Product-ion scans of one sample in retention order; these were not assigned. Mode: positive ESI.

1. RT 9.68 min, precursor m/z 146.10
55.90 = 100%
56.91 = 34%
59.90 = 76%
60.91 = 5%
71.89 = 25%
72.90 = 41%
72.91 = 51%
100.88 = 12%

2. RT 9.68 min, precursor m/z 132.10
55.91 = 31%
56.91 = 11%
62.89 = 46%
62.95 = 11%
71.90 = 30%
72.90 = 100%
73.90 = 40%
77.00 = 12%
87.97 = 22%
89.90 = 42%
90.86 = 4%
90.90 = 9%
113.91 = 15%

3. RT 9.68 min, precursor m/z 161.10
55.91 = 65%
56.94 = 11%
57.91 = 33%
71.01 = 12%
71.89 = 24%
72.90 = 18%
73.90 = 62%
74.90 = 100%
77.00 = 76%
79.01 = 26%
84.92 = 53%
96.91 = 100%
114.90 = 62%
115.91 = 78%

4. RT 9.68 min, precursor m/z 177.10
55.91 = 92%
56.91 = 16%
56.92 = 2%
57.90 = 8%
71.89 = 29%
72.90 = 100%
73.91 = 5%
77.00 = 8%
89.90 = 22%
91.02 = 3%
94.85 = 7%
96.91 = 23%
97.92 = 5%
116.87 = 4%
117.88 = 17%
148.95 = 7%

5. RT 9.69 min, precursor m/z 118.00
55.02 = 4%
55.91 = 54%
56.02 = 5%
57.90 = 8%
58.04 = 51%
59.04 = 12%
59.90 = 36%
71.89 = 12%
72.49 = 7%
72.90 = 100%
76.89 = 24%
89.89 = 4%
98.91 = 6%
118.03 = 32%

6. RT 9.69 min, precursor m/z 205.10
55.03 = 33%
55.90 = 44%
56.92 = 33%
96.92 = 14%
100.88 = 15%
105.02 = 15%
117.88 = 48%
120.97 = 64%
148.95 = 71%
187.01 = 100%

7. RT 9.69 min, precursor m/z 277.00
277.02 = 100%

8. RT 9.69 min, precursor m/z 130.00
55.91 = 54%
56.02 = 22%
59.90 = 56%
60.91 = 68%
72.90 = 19%
84.00 = 100%
84.01 = 53%
84.04 = 13%
100.91 = 58%
130.00 = 17%

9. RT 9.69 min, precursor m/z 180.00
98.91 = 50%
98.92 = 100%
122.96 = 84%

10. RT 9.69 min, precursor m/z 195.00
55.91 = 54%
83.01 = 33%
89.02 = 34%
91.01 = 34%
93.02 = 35%
194.97 = 100%

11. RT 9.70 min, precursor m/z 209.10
57.00 = 3%
71.89 = 11%
72.90 = 21%
77.00 = 6%
79.02 = 10%
121.00 = 10%
132.84 = 63%
148.99 = 14%
149.84 = 100%
150.85 = 5%
166.99 = 12%
167.00 = 13%
167.84 = 48%
177.83 = 18%
181.01 = 3%
190.84 = 9%
190.84 = 5%
190.86 = 9%

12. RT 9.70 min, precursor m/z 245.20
55.03 = 73%
56.03 = 33%
83.04 = 100%
84.05 = 20%
112.03 = 70%

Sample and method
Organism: Homo sapiens
Mass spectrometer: ABI Sciex 5600 TripleTOF
Material: serum
Method: reversed phase C18 UPLC, ABI Sciex 5600 TripleTOF
Treatment: standardized isocaloric diet
Time: 4 weeks on diet
Sample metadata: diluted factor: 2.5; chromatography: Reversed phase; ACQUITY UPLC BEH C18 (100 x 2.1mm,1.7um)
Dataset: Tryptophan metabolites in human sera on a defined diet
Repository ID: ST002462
